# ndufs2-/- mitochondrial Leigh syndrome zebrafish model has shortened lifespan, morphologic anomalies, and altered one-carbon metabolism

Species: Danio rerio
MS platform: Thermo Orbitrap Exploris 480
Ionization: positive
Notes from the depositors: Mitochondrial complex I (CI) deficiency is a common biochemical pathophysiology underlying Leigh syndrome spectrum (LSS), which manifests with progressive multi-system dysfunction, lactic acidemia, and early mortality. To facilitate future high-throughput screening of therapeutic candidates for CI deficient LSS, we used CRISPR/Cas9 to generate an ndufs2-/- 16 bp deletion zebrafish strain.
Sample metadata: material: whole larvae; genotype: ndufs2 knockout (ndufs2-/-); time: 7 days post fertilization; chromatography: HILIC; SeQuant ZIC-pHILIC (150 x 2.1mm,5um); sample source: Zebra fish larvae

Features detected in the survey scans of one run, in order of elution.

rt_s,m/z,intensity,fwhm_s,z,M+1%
50,656.584,5.7e5,7,-,-
50,608.416,5.2e5,11,-,-
50,663.455,4.8e5,7,-,-
50,623.091,3.9e5,10,3,92
50,593.515,3.0e5,6,-,-
52,437.194,1.5e6,9,-,-
52,281.139,1.1e6,16,-,-
52,760.559,1.1e6,19,-,-
52,652.776,6.8e5,10,-,-
52,399.252,6.3e5,10,-,-
52,682.127,5.5e5,16,-,-
52,701.577,4.4e5,6,-,-
52,647.445,4.4e5,10,-,-
52,682.563,4.2e5,21,-,-
52,597.402,4.1e5,9,-,-
52,610.913,3.3e5,10,-,-
53,856.587,1.1e6,24,1,56
53,387.194,8.4e5,19,-,-
53,487.336,6.7e5,11,-,-
53,670.448,6.3e5,9,-,-
53,528.412,5.9e5,7,-,-
53,655.442,5.9e5,16,-,-
53,692.462,5.7e5,13,-,-
53,613.088,4.5e5,10,-,-
53,545.378,4.2e5,13,-,-
54,805.559,1.5e6,24,-,-
54,84.286,1.2e6,9,-,-
54,708.475,1.0e6,11,-,-
54,89.619,1.0e6,7,-,-
54,696.468,9.0e5,13,-,-
54,818.571,8.4e5,24,-,-
54,633.094,8.2e5,10,3,140
54,568.381,7.4e5,9,-,-
54,531.362,6.8e5,13,-,-
54,701.474,6.7e5,10,3,65
54,686.799,6.4e5,16,-,-
54,765.564,5.8e5,19,-,-
54,723.517,5.4e5,47,-,-
54,465.323,5.2e5,17,-,-
54,706.146,5.0e5,9,-,-
54,667.118,4.7e5,9,3,93
54,614.915,4.7e5,9,-,-
54,657.114,4.7e5,10,3,73
54,750.507,4.3e5,17,-,-
54,590.394,4.3e5,14,-,-
54,572.438,4.1e5,10,-,-
54,730.825,4.0e5,14,-,-
54,654.939,3.9e5,9,-,-
54,807.610,3.8e5,17,-,-
54,715.815,3.7e5,9,3,103
54,706.806,3.6e5,10,-,-
56,84.621,1.4e6,10,-,-
56,844.527,1.4e6,19,1,52
56,769.595,1.2e6,17,-,-
56,826.539,1.2e6,14,-,-
56,738.486,1.0e6,17,-,-
56,92.734,9.8e5,19,-,-
56,818.607,9.8e5,19,1,45
56,796.527,9.5e5,14,1,51
56,862.634,9.2e5,26,1,68
56,677.456,8.5e5,13,-,-
56,821.626,8.4e5,24,-,-
56,626.422,8.1e5,13,-,-
56,495.334,7.7e5,10,-,-
56,802.538,7.2e5,20,-,-
56,89.731,7.2e5,20,-,-
56,704.560,7.1e5,27,-,-
56,589.403,6.9e5,13,-,-
56,796.623,6.5e5,21,-,-
56,716.524,6.2e5,46,-,-
56,721.482,5.9e5,17,1,59
56,458.315,5.8e5,14,-,-
56,860.618,5.7e5,16,-,-
56,782.512,5.6e5,16,-,-
56,629.673,5.5e5,16,-,-
56,815.637,5.5e5,19,-,-
56,607.410,5.0e5,21,-,-
56,509.349,4.7e5,17,-,-
56,440.359,4.2e5,9,-,-
56,779.189,4.2e5,13,-,-
56,681.792,3.9e5,11,-,-
56,604.078,3.7e5,13,-,-
56,713.481,3.6e5,10,-,-
56,677.121,3.4e5,10,-,-
57,502.342,6.3e5,16,-,-
57,553.376,5.7e5,13,-,-
57,641.427,5.7e5,7,-,-
57,517.347,5.7e5,19,-,-
57,648.183,5.2e5,11,-,-
57,480.328,5.0e5,14,-,-
57,672.124,4.6e5,16,-,-
57,666.198,4.5e5,11,-,-
57,119.086,4.4e5,13,-,-
57,436.302,4.2e5,19,-,-
59,836.525,1.5e6,20,1,39
59,86.729,1.4e6,13,-,-
59,761.567,1.4e6,10,-,-
59,754.539,1.2e6,19,1,40
59,650.433,1.2e6,13,-,-
59,562.381,1.1e6,17,-,-
